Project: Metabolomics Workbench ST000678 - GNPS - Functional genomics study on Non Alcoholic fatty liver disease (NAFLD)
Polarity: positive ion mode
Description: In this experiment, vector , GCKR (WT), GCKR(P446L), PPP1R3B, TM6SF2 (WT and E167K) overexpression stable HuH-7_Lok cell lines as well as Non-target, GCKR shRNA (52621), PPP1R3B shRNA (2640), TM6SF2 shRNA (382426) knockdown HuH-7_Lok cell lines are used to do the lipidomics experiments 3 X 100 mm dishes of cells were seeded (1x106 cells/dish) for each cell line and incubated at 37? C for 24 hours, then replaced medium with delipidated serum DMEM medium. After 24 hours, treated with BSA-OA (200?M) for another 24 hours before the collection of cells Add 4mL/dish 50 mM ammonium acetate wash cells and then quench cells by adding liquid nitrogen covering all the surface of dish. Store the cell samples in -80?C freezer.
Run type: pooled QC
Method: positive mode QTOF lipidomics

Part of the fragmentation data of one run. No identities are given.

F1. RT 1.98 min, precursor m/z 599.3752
    89.059 1
    104.107 3
    107.046 2
    111.086 2
    119.089 4
    163.112 8
    163.118 2
    217.150 1
    217.165 1
    219.172 31
    319.195 2
    319.308 1
    346.190 5
    364.174 3
    364.196 16
    397.197 1
    470.231 52
    512.360 2
    526.291 41
    526.319 4
    531.292 7
    532.330 4
    582.327 1
    582.351 3
    599.378 100

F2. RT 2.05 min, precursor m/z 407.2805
    59.062 11
    113.136 6
    129.096 8
    149.024 100
    167.031 12
    195.117 2
    279.162 48
    301.150 16
    325.211 22
    366.134 9
    389.251 2
    389.268 11
    389.290 11

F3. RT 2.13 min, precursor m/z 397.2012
    69.036 1
    83.047 1
    107.085 3
    111.043 2
    113.058 1
    119.032 3
    119.085 57
    119.124 1
    133.066 7
    135.080 3
    135.093 2
    145.101 1
    157.103 5
    173.094 4
    173.136 3
    197.141 4
    198.125 1
    198.139 3
    199.109 2
    207.100 1
    263.124 17
    270.234 4
    277.110 4
    287.131 2
    288.243 5
    290.880 1
    335.290 6
    335.309 4
    352.320 26
    362.301 3
    369.319 3
    379.303 4
    380.288 10
    380.324 8
    397.201 100

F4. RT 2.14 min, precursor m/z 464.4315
    74.100 4
    88.112 71
    127.092 1
    223.066 5
    224.068 4
    281.052 4
    292.296 11
    303.234 19
    356.074 5
    391.176 6
    446.299 3
    447.236 7
    447.293 3
    447.313 4
    447.369 4
    464.432 100

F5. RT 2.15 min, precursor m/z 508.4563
    88.114 28
    102.126 3
    147.016 3
    148.022 3
    321.030 7
    322.034 13
    323.037 13
    367.313 4
    377.080 3
    378.094 24
    379.097 51
    379.175 3
    434.165 13
    435.127 3
    435.161 27
    435.192 8
    490.205 6
    491.218 100
    508.456 98

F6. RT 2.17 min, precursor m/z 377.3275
    59.062 2
    89.061 16
    98.975 5
    128.061 1
    129.007 3
    133.087 13
    147.019 11
    151.097 3
    175.015 6
    177.108 2
    177.122 1
    195.121 100
    214.954 3
    217.052 12
    223.046 3
    223.059 2
    231.077 1
    241.063 2
    251.044 1
    254.983 1
    256.964 60
    261.043 14
    274.986 2
    294.177 2
    294.208 2
    295.197 18
    316.906 2
    316.979 5
    317.008 1
    317.022 4
    321.026 18
    336.220 7
    336.248 1
    342.322 2

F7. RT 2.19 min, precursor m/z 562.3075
    74.096 4
    74.101 3
    88.110 1
    103.033 1
    119.084 9
    133.062 3
    135.082 1
    184.071 1
    219.177 1
    263.130 3
    296.186 1
    361.251 1
    397.182 4
    397.198 1
    399.280 4
    411.176 2
    452.174 4
    480.200 2
    502.211 2
    518.177 1
    531.252 7
    531.275 19
    545.249 1
    545.302 4
    545.327 1
    545.426 1
    562.309 100

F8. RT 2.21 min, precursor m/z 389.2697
    59.068 1
    69.072 11
    71.087 3
    111.090 1
    129.056 6
    149.023 93
    167.035 23
    279.163 12
    344.318 18
    348.254 24
    354.309 2
    372.224 14
    372.298 6
    389.265 100

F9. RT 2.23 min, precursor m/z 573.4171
    217.051 5
    261.038 3
    267.119 1
    295.192 1
    317.187 4
    453.186 15
    513.134 2
    513.185 2
    513.213 3
    532.162 1
    555.386 2
    573.419 100

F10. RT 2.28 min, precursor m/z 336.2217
    151.094 1
    295.195 100
    313.209 3
    319.293 1
    336.217 12

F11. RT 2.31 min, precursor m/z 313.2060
    59.063 2
    91.054 96
    105.075 2
    107.084 2
    115.056 3
    139.082 2
    149.023 100
    158.996 1
    170.089 2
    205.086 40
    235.154 3
    239.080 4
    263.237 2
    281.249 2
    281.264 2
    295.196 80
    295.237 2
    295.258 6
    296.202 4
    296.266 4

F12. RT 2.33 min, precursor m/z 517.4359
    59.062 15
    366.194 7
    397.193 4
    413.166 2
    457.186 13
    457.207 11
    457.231 3
    459.208 6
    459.257 2
    461.172 15
    500.371 10
    515.711 4
    517.437 100

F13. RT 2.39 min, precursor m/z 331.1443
    88.111 2
    91.054 8
    92.059 8
    98.983 4
    149.023 7
    149.141 2
    150.025 8
    165.057 2
    193.097 4
    205.086 3
    205.101 5
    206.087 4
    207.114 4
    220.124 83
    221.093 4
    221.134 3
    223.149 6
    225.069 7
    233.122 2
    234.149 2
    235.148 74
    236.119 5
    236.136 2
    237.160 8
    251.144 11
    281.104 2
    281.123 4
    282.245 4
    282.258 7
    313.141 2
    313.326 5
    314.147 23
    314.276 9
    314.301 2
    316.201 2
    331.147 100

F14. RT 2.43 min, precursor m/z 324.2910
    67.054 3
    121.024 3
    138.093 3
    149.023 100
    181.063 8
    205.086 66
    279.162 95
    289.164 2
    289.174 5
    289.250 7
    306.206 3
    306.258 2
    306.283 14
    307.257 31
    324.294 86

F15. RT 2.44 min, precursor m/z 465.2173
    59.061 5
    119.083 5
    131.084 6
    165.045 3
    167.072 7
    207.111 2
    220.127 29
    223.066 2
    223.144 13
    225.065 5
    235.147 94
    237.167 27
    251.135 5
    281.114 12
    299.117 9
    301.130 1
    301.152 7
    313.129 6
    313.144 5
    323.234 4
    331.147 100
    331.183 2
    336.193 5
    344.907 1
    345.205 37
    361.207 19
    364.276 5
    403.234 4
    405.163 4
    405.189 4
    405.204 5
    405.235 20
    424.179 3
    447.163 4
    447.210 3
    465.216 28

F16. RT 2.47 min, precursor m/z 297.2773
    57.069 1
    59.061 1
    65.035 1
    67.062 1
    69.069 1
    107.087 2
    109.104 1
    121.028 5
    121.103 3
    122.028 2
    135.118 1
    149.023 91
    150.026 100
    167.113 2
    167.143 1
    191.178 1
    196.103 1
    205.086 13
    206.088 29
    209.201 1
    214.153 3
    227.179 1
    247.249 2
    255.153 2
    256.196 1
    256.264 26
    265.252 4
    265.266 2
    279.150 2
    279.231 4
    279.248 4
    280.162 42
    297.278 20

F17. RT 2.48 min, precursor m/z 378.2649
    83.085 2
    100.113 16
    161.091 2
    179.095 2
    257.980 2
    295.143 2
    295.172 2
    295.204 1
    297.009 8
    309.050 2
    318.269 3
    335.159 2
    336.189 10
    337.188 26
    337.266 4
    343.238 4
    343.278 4
    360.258 2
    361.251 9
    361.299 3
    378.270 100

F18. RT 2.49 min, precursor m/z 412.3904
    59.062 25
    359.325 1
    371.175 3
    371.288 1
    376.317 11
    376.339 2
    377.339 2
    395.109 3
    395.396 1
    412.391 100

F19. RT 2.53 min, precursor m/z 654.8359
    337.024 5
    393.087 5
    469.118 3
    525.182 16
    526.183 3
    581.244 54
    582.248 15
    637.306 100
    638.311 50
    654.833 3

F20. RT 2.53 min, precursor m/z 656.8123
    337.020 3
    338.026 1
    339.029 1
    393.090 3
    394.091 1
    395.090 1
    469.120 1
    525.180 7
    526.184 4
    527.184 7
    581.244 31
    582.251 8
    583.250 34
    584.249 2
    637.307 94
    638.313 4
    639.315 100
    640.314 10
    648.297 4
    654.336 16
    656.810 35

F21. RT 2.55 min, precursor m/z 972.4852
    525.179 3
    581.243 18
    582.245 1
    637.305 100
    638.312 8
    654.333 42
    655.340 2
    972.484 28

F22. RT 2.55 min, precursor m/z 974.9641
    525.183 2
    581.243 15
    582.245 2
    637.307 100
    638.309 13
    639.309 5
    640.318 3
    641.313 1
    654.332 21
    655.338 2
    656.340 2
    659.289 69
    660.293 4
    966.447 5
    974.961 73

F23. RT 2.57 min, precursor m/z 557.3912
    81.042 1
    122.070 22
    126.041 1
    372.232 1
    436.327 31
    436.365 1
    540.404 1
    557.391 100

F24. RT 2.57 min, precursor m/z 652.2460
    184.072 12
    321.210 8
    322.204 11
    337.142 8
    579.185 7
    579.237 20
    579.260 7
    581.232 30
    592.491 7
    635.283 100
    635.308 26
    635.330 19
    637.291 33
    637.317 30
    644.324 27
    645.311 12

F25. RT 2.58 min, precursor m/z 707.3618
    71.062 13
    184.072 3
    219.178 1
    625.451 1
    637.268 1
    637.301 11
    646.339 2
    654.341 2
    656.791 4
    656.818 1
    659.284 5
    677.271 1
    705.190 2
    707.354 100

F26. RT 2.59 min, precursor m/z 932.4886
    279.158 2
    525.184 1
    581.241 9
    637.306 100
    654.333 46
    932.488 12

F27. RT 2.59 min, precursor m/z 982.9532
    525.184 2
    581.246 10
    637.299 95
    638.305 4
    654.331 26
    655.321 1
    659.298 2
    675.259 100
    676.265 6
    982.946 61

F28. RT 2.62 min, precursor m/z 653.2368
    525.180 7
    541.166 1
    580.238 3
    581.243 39
    597.241 9
    635.286 5
    636.294 32
    637.307 100
    638.310 4
    638.339 1

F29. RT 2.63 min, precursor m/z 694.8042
    59.062 15
    184.072 1
    337.018 2
    393.082 2
    407.252 2
    525.182 8
    579.535 100
    581.243 37
    637.306 99
    638.312 1
    654.322 1
    654.343 3
    656.280 37
    658.258 3
    675.292 1
    679.211 2
    686.290 46
    686.786 1
    693.158 2
    694.804 94

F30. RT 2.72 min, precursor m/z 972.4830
    525.182 2
    581.242 14
    637.306 100
    638.309 7
    654.333 32
    655.338 2
    972.483 27

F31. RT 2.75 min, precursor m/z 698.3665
    525.184 2
    526.188 3
    581.238 4
    582.246 17
    637.306 11
    638.311 100
    639.309 1
    657.272 3
    698.372 21

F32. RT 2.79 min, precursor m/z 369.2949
    88.114 1
    266.977 1
    301.146 2
    309.213 10
    309.249 1
    310.215 1
    311.217 1
    324.326 42
    327.178 1
    351.333 1
    352.282 1
    369.297 100

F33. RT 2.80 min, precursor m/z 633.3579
    59.066 1
    101.070 1
    101.108 3
    102.127 10
    102.139 1
    103.088 14
    103.128 3
    119.083 1
    219.148 4
    301.142 2
    354.240 1
    492.373 8
    513.271 1
    529.243 3
    531.258 5
    531.281 6
    531.307 2
    533.290 1
    534.284 1
    570.462 2
    571.184 2
    571.267 2
    573.246 6
    573.265 1
    573.290 2
    615.443 2
    616.401 5
    633.355 100

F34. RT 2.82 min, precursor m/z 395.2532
    85.036 2
    88.111 3
    117.105 3
    189.095 1
    195.116 5
    295.193 9
    321.207 21
    321.227 1
    395.252 100

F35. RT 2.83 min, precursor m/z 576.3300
    119.085 20
    133.065 5
    149.020 1
    235.150 1
    263.128 7
    279.129 1
    280.164 2
    281.163 1
    307.115 4
    397.198 14
    411.180 4
    516.215 1
    529.586 1
    531.276 100
    532.276 1
    559.293 1
    576.336 69

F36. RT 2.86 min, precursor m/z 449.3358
    59.062 40
    129.067 2
    347.214 1
    348.227 16
    367.276 1
    388.948 2
    405.028 1
    432.318 4
    449.341 100

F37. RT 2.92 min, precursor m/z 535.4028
    59.066 62
    119.085 75
    414.959 47
    440.133 48
    475.316 100
    477.228 50

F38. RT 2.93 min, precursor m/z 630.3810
    100.110 7
    119.083 6
    235.143 6
    263.130 2
    273.920 1
    357.064 2
    397.200 1
    531.261 17
    531.282 17
    567.368 4
    595.412 4
    630.376 100

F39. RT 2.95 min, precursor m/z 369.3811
    57.071 1
    86.100 1
    88.112 2
    95.084 1
    147.119 1
    164.949 1
    228.208 1
    229.200 1
    266.977 3
    301.137 2
    301.148 2
    309.208 2
    324.328 57
    351.298 1
    352.286 2
    352.302 2
    369.386 100

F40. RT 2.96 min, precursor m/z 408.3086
    81.019 8
    94.026 3
    108.043 2
    122.059 1
    136.073 3
    137.078 1
    149.023 13
    150.090 3
    151.095 1
    164.105 4
    165.113 1
    167.034 2
    178.121 5
    179.128 1
    192.138 4
    195.121 2
    206.153 7
    220.168 6
    221.175 55
    222.181 5
    236.154 1
    248.160 4
    249.160 1
    249.173 2
    249.206 3
    250.178 77
    266.173 30
    278.206 3
    294.173 1
    362.304 21
    391.287 11
    391.348 3
    406.294 20
    408.310 100
